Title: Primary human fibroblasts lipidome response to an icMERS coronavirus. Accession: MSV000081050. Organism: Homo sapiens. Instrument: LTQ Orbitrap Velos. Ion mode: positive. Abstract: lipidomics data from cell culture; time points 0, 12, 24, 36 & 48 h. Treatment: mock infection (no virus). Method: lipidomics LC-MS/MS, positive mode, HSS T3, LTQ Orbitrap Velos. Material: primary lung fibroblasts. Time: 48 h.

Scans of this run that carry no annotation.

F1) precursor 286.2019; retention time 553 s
high [33-100%]	230.0586	268.2901	269.2649
mid [8-33%]	163.1483	185.0844	186.1142	226.2574	229.0985	244.2627	270.2483

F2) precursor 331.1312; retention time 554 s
high [33-100%]	174.9380	231.1508	271.2646	275.0758	313.2561
mid [8-33%]	181.1203	253.0130	270.3004	285.2985	314.2670

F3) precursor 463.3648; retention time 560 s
high [33-100%]	376.2727	407.1536	446.2534
mid [8-33%]	216.1529	445.3097
low [0-8%]	250.1399	402.9220	408.2052	418.2815	419.1502

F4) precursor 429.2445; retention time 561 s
high [33-100%]	98.9842	412.2187
mid [8-33%]	149.0452	208.9534	341.0183	359.0302	370.9576	371.9583
low [0-8%]	364.1975	384.7464

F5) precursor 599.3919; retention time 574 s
high [33-100%]	184.0637	216.0364	298.1297	499.3473
mid [8-33%]	302.1472	385.2712	467.3639
low [0-8%]	159.0347	166.1264	459.3005

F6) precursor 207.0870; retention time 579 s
high [33-100%]	149.0954	189.1749
mid [8-33%]	119.0474	129.0846	132.9319	135.0822	137.1666	151.1909	161.1933	202.1927

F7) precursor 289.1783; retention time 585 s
high [33-100%]	106.0764	271.2395
mid [8-33%]	107.1317	149.0214	167.1518	229.1891	231.2645	243.2181	253.1424	272.2150

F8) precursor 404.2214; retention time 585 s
high [33-100%]	376.2601
mid [8-33%]	292.2029	320.1957
low [0-8%]	137.1336	137.9516	220.8393	254.9882	334.0743	381.3986	386.4477

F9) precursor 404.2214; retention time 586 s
high [33-100%]	376.3156
mid [8-33%]	302.2623	341.3147	386.2647	387.2777
low [0-8%]	233.2187	306.1406	321.1955	369.3824	374.7610

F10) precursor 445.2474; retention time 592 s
high [33-100%]	429.2120
mid [8-33%]	385.1483	427.3399
low [0-8%]	255.1900	301.2939	329.2958	341.1667	371.3103	403.2325	413.3342

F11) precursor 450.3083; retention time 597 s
high [33-100%]	392.3253
mid [8-33%]	405.3636	432.4379	433.4031
low [0-8%]	372.0728	377.4175	390.3398	391.4644	418.3828	441.6927

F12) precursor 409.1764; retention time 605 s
high [33-100%]	409.1744
mid [8-33%]	374.3083
low [0-8%]	123.0804	140.1441	149.1239	248.1980	337.2082	356.2939	357.2791	375.2913

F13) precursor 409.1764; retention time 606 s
high [33-100%]	391.3026	392.3912
mid [8-33%]	269.3382	307.2419	349.0763	351.3793	363.3955	364.3872	373.4319	377.4062

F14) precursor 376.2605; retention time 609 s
high [33-100%]	293.2408	302.2752	358.3402
mid [8-33%]	209.1381	275.1440	291.1746	292.1520	306.2388	319.1866	359.2922

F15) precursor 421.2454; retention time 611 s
high [33-100%]	319.1782	376.3090
mid [8-33%]	337.1636
low [0-8%]	320.1404	375.2801	403.1960	404.2328

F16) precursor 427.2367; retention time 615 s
high [33-100%]	269.2260
mid [8-33%]	129.0050	140.0190	185.1136	255.1427	287.2612	315.2189	369.2555	409.3769	410.3396

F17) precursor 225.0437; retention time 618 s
high [33-100%]	105.0336	166.9578
mid [8-33%]	207.1744	209.0296
low [0-8%]	109.1015	123.1171	149.1326	169.0861	189.1642	211.0089

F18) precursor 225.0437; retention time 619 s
high [33-100%]	207.0994
mid [8-33%]	105.0631	123.0958	137.0427	151.1474	165.0792	179.1694	189.1113	209.0445
low [0-8%]	167.0965

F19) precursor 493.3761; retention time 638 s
high [33-100%]	392.3203	448.3586	476.4153
mid [8-33%]	102.1177	334.8838	374.3200	433.1848	447.3142	475.4272	485.5943

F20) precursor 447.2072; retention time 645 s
high [33-100%]	353.1885	447.2072
mid [8-33%]	165.0315	391.1443
low [0-8%]	128.9539	161.0728	241.0634	297.1259	335.0824	429.1008

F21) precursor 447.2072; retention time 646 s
high [33-100%]	353.3063	391.1936
mid [8-33%]	141.0201	289.2555	354.3313	429.3095	431.1833
low [0-8%]	387.2940	392.2940	430.4524

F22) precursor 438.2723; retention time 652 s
high [33-100%]	309.2013	338.2331	375.2483	393.2589
mid [8-33%]	298.2014	308.1981	392.2547
low [0-8%]	128.9532	211.1900	291.1940

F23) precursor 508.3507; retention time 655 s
high [33-100%]	323.3902	431.4500	450.3707	490.2626	491.2943
mid [8-33%]	221.0844	320.2973	386.2007	421.3445	499.3900

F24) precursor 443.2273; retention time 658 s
high [33-100%]	383.3472	397.3112	425.3974
mid [8-33%]	145.1644	243.1681	274.2766	321.3575	361.1112	367.1480	385.2619

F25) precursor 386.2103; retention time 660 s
high [33-100%]	228.2590	326.2681	333.3792	341.1474	351.4308	369.3912
mid [8-33%]	249.9715	268.1612	322.9819	367.3554

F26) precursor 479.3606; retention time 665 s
high [33-100%]	392.2891
mid [8-33%]	367.2961	461.3210
low [0-8%]	325.3138	395.0631	419.3320	421.2517	433.2317	462.3265	471.4419

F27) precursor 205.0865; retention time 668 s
high [33-100%]	95.1310	135.0962	149.0495
mid [8-33%]	81.1154	107.0947	121.1038	123.0921	161.9417	163.1176	187.2246

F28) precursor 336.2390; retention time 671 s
high [33-100%]	291.1129
mid [8-33%]	196.0680	235.1008	318.3279
low [0-8%]	179.0856	232.2592	250.9206	276.2828	278.2114	319.2624

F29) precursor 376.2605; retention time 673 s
high [33-100%]	293.1913	302.1867	306.1311	331.2787	358.3253	359.3177
mid [8-33%]	209.1078	292.3412	330.1845	348.3024

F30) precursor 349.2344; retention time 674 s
high [33-100%]	331.3026
mid [8-33%]	148.9983	265.1770	289.1938	290.1643	303.3459	307.2557	313.3689	332.3350	349.2292

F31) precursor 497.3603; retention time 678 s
high [33-100%]	116.1032	182.2152	399.3813	479.3654
mid [8-33%]	198.2543	312.3606	324.2159	422.4203	441.3349	480.4445

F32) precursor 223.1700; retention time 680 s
high [33-100%]	153.0047	167.0515	205.1204
mid [8-33%]	109.0935	139.1566	165.1068	177.0965	181.1132	195.1275	207.0127

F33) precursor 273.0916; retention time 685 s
high [33-100%]	273.0917
low [0-8%]	135.0809	149.0600	175.1131	189.0905	189.1275	203.1083	215.1440	217.1223	255.1753

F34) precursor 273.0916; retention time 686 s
high [33-100%]	217.2502	255.1626
mid [8-33%]	135.0139	189.0746	193.1162	203.1923	215.1476	231.2055	245.2703	256.2918

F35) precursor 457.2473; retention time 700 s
high [33-100%]	399.2545
mid [8-33%]	354.1954	357.3219	397.2523	412.2370	425.4442	432.1507	439.3458	440.3845
low [0-8%]	411.1524

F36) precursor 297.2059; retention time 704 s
high [33-100%]	279.2240
mid [8-33%]	219.1590	233.1772	251.1938	255.1194	261.2335
low [0-8%]	195.0998	223.1825	237.1618	265.1767

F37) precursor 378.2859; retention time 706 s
high [33-100%]	360.3378	361.2241
mid [8-33%]	149.0583	237.2185	246.0995	298.2884	318.2939	320.3060	333.3593	370.2747

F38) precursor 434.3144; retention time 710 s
high [33-100%]	349.1535	376.3520	403.2264	416.4066	417.2935
mid [8-33%]	185.1355	322.2802	324.8407	374.2490	418.2201

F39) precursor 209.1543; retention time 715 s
high [33-100%]	191.1707
mid [8-33%]	125.1625	137.1379	139.0864	151.1171	153.1345	167.0391	168.0403
low [0-8%]	135.0957	163.1670

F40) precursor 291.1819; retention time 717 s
high [33-100%]	169.0961	235.1340	249.2450
mid [8-33%]	203.0923	259.1980	273.2610
low [0-8%]	151.0653	201.1826	217.1502	233.2346

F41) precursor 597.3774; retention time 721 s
high [33-100%]	216.1236	597.3755
mid [8-33%]	182.1543	383.2545
low [0-8%]	100.1331	123.1170	242.1385	285.1815	365.2473	499.3013

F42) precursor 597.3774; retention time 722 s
high [33-100%]	182.1129	216.0652	383.3032
mid [8-33%]	298.1674	418.2117	465.4910	499.4303	579.3821
low [0-8%]	285.2140	384.3841

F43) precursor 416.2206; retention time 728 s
high [33-100%]	371.1819	399.3001
mid [8-33%]	331.2930	339.2420	341.3808	372.0489	398.1285
low [0-8%]	281.2386	332.0653	381.3111

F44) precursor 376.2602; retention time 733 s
high [33-100%]	293.2375	306.2364	358.3734	359.2828
mid [8-33%]	220.1997	292.2534	302.1399	313.1205	317.1723	357.6750

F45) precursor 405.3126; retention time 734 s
high [33-100%]	170.0968	349.1548	387.3445
mid [8-33%]	169.0785	345.0927	396.8544
low [0-8%]	171.1075	331.2078	347.3814	388.2962

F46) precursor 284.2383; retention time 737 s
high [33-100%]	256.3201	266.2499	267.2285
mid [8-33%]	182.0611	228.0000	238.2729	239.1789	242.1518	243.2818	252.1939

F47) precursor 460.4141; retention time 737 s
high [33-100%]	460.4133
mid [8-33%]	140.1437	348.2874
low [0-8%]	321.2768	347.2924	404.2062

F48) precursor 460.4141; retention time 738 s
high [33-100%]	348.3266
mid [8-33%]	140.1257	321.2870	347.3881	349.4166	360.1550	443.3277
low [0-8%]	397.2935	404.3572	442.3728

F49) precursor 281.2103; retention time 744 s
high [33-100%]	245.1728	263.1896
mid [8-33%]	123.0515	169.0718	221.1569	223.1914	225.2618	235.1708
low [0-8%]	149.0539	153.1840

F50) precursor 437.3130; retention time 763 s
high [33-100%]	392.2779
mid [8-33%]	402.3773	419.4061	420.4163
low [0-8%]	210.1729	228.2781	367.3060	376.9838	384.4578	385.4036

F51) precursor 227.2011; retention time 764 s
high [33-100%]	227.2030
mid [8-33%]	95.0856	97.1011	109.1013	111.1169	123.1162	129.0702	151.1486	191.1795	209.1905

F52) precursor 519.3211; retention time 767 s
high [33-100%]	483.4147
mid [8-33%]	501.3092	510.5298
low [0-8%]	383.1033	437.0418	456.5136	459.3449	461.4387	484.5780	502.3381

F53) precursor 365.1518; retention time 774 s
high [33-100%]	347.3680
mid [8-33%]	277.2191	305.2104	320.3242
low [0-8%]	203.1661	262.2685	279.7737	319.2744	337.3607	342.4018

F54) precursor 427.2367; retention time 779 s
high [33-100%]	269.1960	287.1555	315.2461
mid [8-33%]	129.1091	185.1184	203.1919	369.4230	381.2705	409.4178	410.3656

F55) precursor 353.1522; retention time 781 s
high [33-100%]	335.2797
mid [8-33%]	149.0247	231.1130	270.2672	279.2999	293.3117	295.2838	317.3951	325.3214	336.3463

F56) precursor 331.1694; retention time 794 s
high [33-100%]	271.2243	295.1184	313.2115
mid [8-33%]	130.0698	253.0421	275.1700	285.2009	303.2527
low [0-8%]	217.2305	255.1131

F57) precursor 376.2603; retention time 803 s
high [33-100%]	293.3545	331.2984	358.3677	359.2931
mid [8-33%]	196.2311	300.2000	302.3326	316.1989	344.3673	348.4083

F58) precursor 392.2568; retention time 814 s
high [33-100%]	307.1853	308.1874
mid [8-33%]	306.1819	374.2444
low [0-8%]	154.0729	213.9321	227.1086	238.0151	364.0725	383.8766

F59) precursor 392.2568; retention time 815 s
high [33-100%]	374.3224
mid [8-33%]	307.2578	308.2339
low [0-8%]	289.2309	290.2280	306.2357	309.1844	363.3958	375.2361

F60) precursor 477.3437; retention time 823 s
high [33-100%]	102.1278	128.9538
low [0-8%]	92.8987	133.0855	164.9225	189.9411	292.9478	445.2068

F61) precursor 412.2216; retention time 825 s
high [33-100%]	355.1510	356.1585	412.2213
mid [8-33%]	313.1528
low [0-8%]	257.0909	271.0923	298.0808	328.1628	369.2158

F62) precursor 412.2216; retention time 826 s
high [33-100%]	356.1617
mid [8-33%]	313.1638	355.1487	369.1708
low [0-8%]	329.1814	357.2076	367.3039	370.3422	394.1792	395.3795

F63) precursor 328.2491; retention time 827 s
high [33-100%]	310.2849	311.2443
mid [8-33%]	209.2113	251.0609	253.1251	255.2183	283.2912
low [0-8%]	140.1624	177.0671	205.1779

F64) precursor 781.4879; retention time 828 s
high [33-100%]	390.2784	721.4357	763.5502	764.5743
mid [8-33%]	371.2969	589.4164	636.2870	722.8710	734.5945	739.5135

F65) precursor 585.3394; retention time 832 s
high [33-100%]	216.0597	371.1834
mid [8-33%]	298.1640	538.3651
low [0-8%]	158.9910	331.1872	397.3076	416.3705	453.3551	568.4444

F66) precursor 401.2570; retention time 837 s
high [33-100%]	300.1987	301.1661
mid [8-33%]	198.9752	201.0717	299.1200
low [0-8%]	199.9616	301.9657	345.1677	356.3234	383.3695

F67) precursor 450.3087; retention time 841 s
high [33-100%]	392.3429	432.3008
mid [8-33%]	390.3036	394.2430	433.4621
low [0-8%]	363.2651	391.1668	393.2757	404.3955	441.9945

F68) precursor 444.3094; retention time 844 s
high [33-100%]	108.0824	128.9537	133.0864	165.0905	250.8850	253.8537	263.9228	315.1850	325.2732	375.7558

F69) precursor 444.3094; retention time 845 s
high [33-100%]	427.3163
mid [8-33%]	399.3998	426.4343
low [0-8%]	323.1655	325.2753	363.3007	384.2289	385.0346	400.2386	409.3052

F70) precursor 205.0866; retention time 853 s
high [33-100%]	135.0607	149.0090	163.0576	164.0367	187.1921
mid [8-33%]	145.0988	147.0792	159.1990	161.1272	177.0055

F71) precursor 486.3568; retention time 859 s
high [33-100%]	400.2880	469.3110
mid [8-33%]	279.9016	387.2253	399.4211	427.3089	470.3171
low [0-8%]	411.7890	424.0563	441.3564

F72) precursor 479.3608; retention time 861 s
high [33-100%]	392.3003
mid [8-33%]	391.4220	461.4084
low [0-8%]	283.1798	370.9554	419.3277	432.2113	434.4513	462.4276	470.2321

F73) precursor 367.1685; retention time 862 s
high [33-100%]	309.0517	349.3139
mid [8-33%]	307.3820	311.2621	331.3647	340.1750
low [0-8%]	245.0642	323.2763	335.3047	350.2636

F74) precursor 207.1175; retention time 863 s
high [33-100%]	91.0991	128.9530	189.0733
mid [8-33%]	123.1264	149.1005	151.1017	163.0722	165.0184	165.9478	201.1357

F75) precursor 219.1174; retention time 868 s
high [33-100%]	91.0585	141.0234	163.1218
mid [8-33%]	97.0829	135.0771	149.0947	159.0294	177.1372	177.9948	201.1182

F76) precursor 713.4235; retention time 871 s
high [33-100%]	216.0716	298.1819	499.3709	581.4564
mid [8-33%]	416.1923	500.3586
low [0-8%]	217.1516	299.1708	459.2380	582.5072

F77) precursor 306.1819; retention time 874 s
high [33-100%]	123.0714	124.1427	166.1871	184.1829	223.2697	289.3426
mid [8-33%]	152.0842	183.1305	222.1717	288.2842

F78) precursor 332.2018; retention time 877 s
high [33-100%]	297.2151	314.2450	315.2190
mid [8-33%]	193.0583	269.2510	271.9745	287.2030	288.1062	290.3078	304.3499

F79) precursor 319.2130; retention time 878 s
high [33-100%]	197.1099	263.1086
mid [8-33%]	137.0561	207.0243	301.2373
low [0-8%]	123.0052	149.0799	151.0707	179.1273	261.1937

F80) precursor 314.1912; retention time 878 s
high [33-100%]	255.8903	296.2951
mid [8-33%]	91.0540	128.9532	149.0602	150.0636	193.1026	202.9213	219.0300	273.8983

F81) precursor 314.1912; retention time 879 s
high [33-100%]	296.2927	297.2221
mid [8-33%]	219.0151
low [0-8%]	254.2461	268.3212	272.2141	279.2438	286.2558	295.0857	298.1862

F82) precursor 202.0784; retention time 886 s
high [33-100%]	202.0784
mid [8-33%]	142.1595
low [0-8%]	184.2068

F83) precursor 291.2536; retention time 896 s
high [33-100%]	150.9943
mid [8-33%]	88.9594	133.0123	229.1524	273.1833
low [0-8%]	203.1785	233.1450	235.1317	247.1979	249.2475

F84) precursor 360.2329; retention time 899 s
high [33-100%]	342.2882	343.3217
mid [8-33%]	220.2052	288.2063	301.1284	315.0425	316.8050	320.0418	324.3020	332.0858

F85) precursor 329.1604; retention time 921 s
high [33-100%]	98.9841	209.0965	268.2643
mid [8-33%]	174.9925	187.1118	226.8873	245.1173	269.1908
low [0-8%]	128.9534	176.9890

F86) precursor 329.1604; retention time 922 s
high [33-100%]	253.0191	268.2750	269.1543	273.0625
mid [8-33%]	187.2061	212.9949	216.9648	245.1895	250.9945	311.2728

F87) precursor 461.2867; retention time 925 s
high [33-100%]	348.3387	443.3502	444.4592
mid [8-33%]	289.2278	343.0230	349.4227	377.1768	405.4330	416.5124	425.4684

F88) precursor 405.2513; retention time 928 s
high [33-100%]	303.1823	375.2524
mid [8-33%]	291.1950	321.1929
low [0-8%]	135.0670	219.1247	220.1088	247.1198	274.1686	405.2502

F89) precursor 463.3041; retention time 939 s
high [33-100%]	463.3037
mid [8-33%]	128.9543	133.0866	164.9215	278.0363	303.1835	375.2535	376.2617	382.1682
low [0-8%]	358.9781

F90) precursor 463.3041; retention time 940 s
high [33-100%]	405.3331	445.4835	446.2605	455.0342
low [0-8%]	376.4362	383.4014	403.3629	404.1801	419.0480	444.8115

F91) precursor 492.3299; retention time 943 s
high [33-100%]	405.2648	475.3132
mid [8-33%]	474.4043	484.0746
low [0-8%]	399.7426	419.2181	429.3095	434.3983	447.3323	456.3721

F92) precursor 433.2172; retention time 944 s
high [33-100%]	193.1016
mid [8-33%]	98.9841	105.0336	115.0546
low [0-8%]	128.9534	133.0843	143.0533	144.9291	208.9539	210.9499

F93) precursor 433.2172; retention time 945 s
high [33-100%]	415.2386
mid [8-33%]	104.9107	309.1560	313.0699	320.9301	424.7486
low [0-8%]	193.0284	322.9611	388.3666	416.2686

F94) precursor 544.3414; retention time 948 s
high [33-100%]	184.0091	526.3731
mid [8-33%]	535.6053
low [0-8%]	124.9775	437.4748	484.4581	499.1727	509.4811	527.3417	536.4617

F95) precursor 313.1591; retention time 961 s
high [33-100%]	217.1067	295.1957
mid [8-33%]	91.0069	235.0814	257.2715
low [0-8%]	149.0911	253.2319	281.1543	294.3642	296.1367

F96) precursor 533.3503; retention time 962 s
high [33-100%]	473.2503	475.4451	477.4068	515.4464	516.4880
mid [8-33%]	195.0038	334.7935	449.2633	488.6575	525.0001

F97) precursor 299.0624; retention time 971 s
high [33-100%]	281.1563	282.3307
mid [8-33%]	135.1464	199.1501	239.2701	253.2655	263.3041	264.3256	271.3262	283.1355

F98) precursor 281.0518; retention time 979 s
high [33-100%]	263.2652
mid [8-33%]	235.2995	245.3013
low [0-8%]	111.0999	123.0788	151.1059	165.1188	223.1269	225.2821	264.3059

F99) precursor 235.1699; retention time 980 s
high [33-100%]	217.1775
mid [8-33%]	109.0847	118.1256	123.0213	137.0279	151.0502	163.1016	165.0928	179.1284	207.0619

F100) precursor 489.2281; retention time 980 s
high [33-100%]	105.0699
mid [8-33%]	119.0493
low [0-8%]	103.0544	121.0647	377.2544
